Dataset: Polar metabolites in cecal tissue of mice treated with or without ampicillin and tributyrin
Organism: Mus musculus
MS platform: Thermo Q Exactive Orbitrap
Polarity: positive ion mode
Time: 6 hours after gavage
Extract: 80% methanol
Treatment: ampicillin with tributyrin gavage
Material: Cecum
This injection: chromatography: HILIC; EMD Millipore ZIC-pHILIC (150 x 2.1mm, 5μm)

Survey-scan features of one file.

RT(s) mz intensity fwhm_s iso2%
366 275.106 7.9e4 31 -
367 761.446 1.3e5 65 -
367 744.439 1.1e5 68 -
367 731.472 1.1e5 27 -
368 314.180 2.1e5 18 -
368 166.063 2.0e5 9 -
368 220.100 1.0e5 18 -
368 256.165 9.2e4 136 -
369 481.400 3.3e5 16 8
369 600.373 1.4e5 20 -
370 194.119 3.5e5 15 -
370 74.060 3.0e5 11 -
370 72.973 2.5e5 13 -
370 176.128 2.3e5 26 -
370 127.039 1.2e5 51 -
370 193.123 1.1e5 9 -
370 128.107 1.1e5 15 -
370 166.086 9.7e4 108 -
370 176.109 8.2e4 9 -
372 100.075 6.5e5 224 -
372 132.102 5.3e5 11 -
372 114.091 5.3e5 92 -
372 151.110 2.9e5 11 -
372 158.098 2.1e5 9 -
372 352.152 1.1e5 51 -
372 253.118 1.0e5 13 -
372 249.090 9.0e4 16 -
372 127.086 9.0e4 141 -
372 614.301 1.9e5 16 -
372 555.309 1.4e5 11 -
374 60.044 4.2e5 180 -
374 276.196 3.1e5 154 -
374 111.055 1.7e5 179 -
374 252.109 1.6e5 18 -
374 222.080 1.5e5 18 -
374 266.284 1.4e5 62 -
374 393.223 1.3e5 29 -
374 158.154 8.7e4 202 -
374 533.129 1.1e5 20 -
374 516.334 8.8e4 15 -
376 240.142 1.7e5 141 -
376 118.122 1.6e5 115 -
376 264.268 1.6e5 64 -
376 170.092 1.4e5 15 -
376 338.341 1.4e5 138 -
376 210.087 1.2e5 27 -
376 300.120 8.6e4 20 -
376 219.080 8.2e4 22 -
376 128.082 8.0e4 17 -
377 263.139 2.0e5 33 -
379 350.117 3.7e5 22 -
379 243.134 2.5e5 24 -
379 417.118 2.2e5 17 -
380 456.332 6.0e5 18 -
380 553.294 3.0e5 18 -
381 203.139 4.6e5 30 -
381 279.134 1.8e5 22 -
381 124.076 1.4e5 22 -
381 574.352 3.0e5 31 -
383 623.282 2.4e5 19 11
385 158.118 1.7e5 20 -
385 174.058 1.5e5 26 -
385 180.045 7.8e4 22 -
385 556.342 5.5e5 30 6
385 444.295 8.7e4 22 -
387 150.058 1.2e5 26 -
387 146.063 9.4e4 24 -
387 193.072 7.9e4 19 -
388 176.038 3.1e5 22 -
388 250.128 1.8e5 24 -
388 104.053 8.4e4 20 -
388 155.081 8.0e4 26 -
389 554.326 6.5e5 28 -
389 572.337 3.9e5 33 -
389 597.287 2.8e5 19 10
389 562.250 1.7e5 15 -
389 464.283 1.5e5 22 -
389 445.113 1.1e5 17 -
390 204.087 3.8e5 28 -
391 548.300 1.1e5 17 -
391 534.299 9.0e4 28 -
392 137.046 4.7e5 19 -
392 99.055 4.4e5 19 -
392 144.102 1.4e5 24 -
392 162.112 1.1e5 17 -
393 519.113 6.4e5 19 7
394 238.253 2.8e5 63 -
394 81.045 2.1e5 15 -
394 158.081 9.3e4 110 -
394 231.123 8.1e4 28 -
394 570.322 8.8e4 56 -
396 152.071 2.4e5 28 -
396 233.150 2.3e5 32 -
396 306.148 1.5e5 19 -
396 145.049 8.3e4 70 -
396 552.310 1.4e5 24 -
398 112.062 1.9e5 19 -
398 546.321 6.8e5 28 -
398 478.262 2.7e5 33 -
398 460.252 1.2e5 24 -
398 610.212 1.1e5 15 -
400 239.102 2.0e5 20 -
400 230.085 7.9e4 24 -
400 550.324 1.9e5 76 -
401 111.044 2.1e5 19 -
401 206.081 1.1e5 19 -
402 617.404 2.7e5 76 -
402 581.383 1.3e5 80 -
403 304.212 8.2e4 19 -
404 441.373 8.9e5 78 6
404 533.129 1.2e5 20 -
405 229.155 8.9e5 47 -
405 85.028 1.2e5 36 -
405 192.087 8.6e4 49 -
406 599.394 4.6e5 78 9
406 635.415 2.3e5 73 10
406 781.473 1.9e5 76 -
407 423.362 2.9e5 93 6
407 229.118 2.3e5 26 -
407 379.295 1.3e5 37 -
407 204.069 1.2e5 45 -
407 248.113 1.1e5 41 -
407 142.086 9.7e4 107 -
407 218.139 8.4e4 24 -
407 330.202 8.1e4 26 -
407 605.441 1.4e5 47 -
407 618.408 9.8e4 78 -
409 213.123 1.6e5 72 -
409 428.300 7.9e4 21 -
409 475.171 8.4e4 22 -
411 503.118 6.1e5 17 5
413 240.102 6.6e5 19 6
413 270.155 3.5e5 19 -
413 253.128 3.0e5 19 -
415 142.123 1.1e5 52 -
415 182.081 7.8e4 39 -
416 199.144 2.3e5 30 -
416 309.087 2.0e5 15 -
416 70.065 1.2e5 23 -
417 514.283 4.0e5 72 -
417 739.297 1.5e5 30 14
417 553.328 9.1e4 24 -
418 210.080 1.6e5 23 -
418 433.134 1.1e5 24 -
419 496.273 4.4e5 70 -
419 578.279 2.0e5 56 -
419 679.384 1.3e5 21 -
419 554.334 1.1e5 17 -
419 573.323 8.1e4 32 -
420 180.088 2.5e5 19 -
420 172.097 2.4e5 43 -
420 244.154 1.6e5 21 -
420 237.135 1.4e5 19 -
421 549.320 6.3e5 80 -
421 541.328 1.7e5 24 -
421 574.332 8.0e4 30 -
421 455.116 7.8e4 21 -
422 172.043 4.3e5 88 -
422 152.050 1.8e5 11 -
422 115.050 1.0e5 17 -
424 176.038 5.1e5 19 -
424 180.045 1.2e5 21 -
424 236.092 9.3e4 17 -
424 189.123 8.8e4 32 -
424 771.212 3.2e5 22 12
424 548.819 2.9e5 26 -
424 562.333 2.9e5 30 -
424 540.320 1.4e5 22 -
424 526.258 1.0e5 17 -
424 582.330 1.0e5 28 -
426 86.060 8.1e5 75 -
426 521.130 8.7e4 17 -
428 225.160 1.2e5 21 -
428 561.325 1.9e5 30 -
428 594.254 1.3e5 48 -
428 477.176 1.3e5 21 -
430 144.065 9.8e5 20 -
430 160.097 2.7e5 60 -
430 188.092 1.6e5 39 -
430 326.207 9.1e4 50 -
430 149.046 8.9e4 19 -
430 145.097 8.2e4 21 -
430 548.317 5.0e5 28 -
430 690.337 2.3e5 54 84
430 560.317 1.1e5 28 -
430 568.313 8.3e4 45 -
431 203.139 3.3e5 20 -
431 135.101 3.0e5 90 -
431 294.100 1.5e5 19 -
431 185.044 1.3e5 17 -
431 186.222 1.3e5 24 -
431 85.028 1.1e5 7 -
431 325.139 8.9e4 37 -
431 379.207 8.8e4 24 -
431 89.060 8.3e4 36 -
431 206.102 7.9e4 32 -
431 271.111 7.8e4 19 -
433 137.059 2.6e5 17 -
433 272.096 1.5e5 9 -
433 73.028 9.2e4 19 -
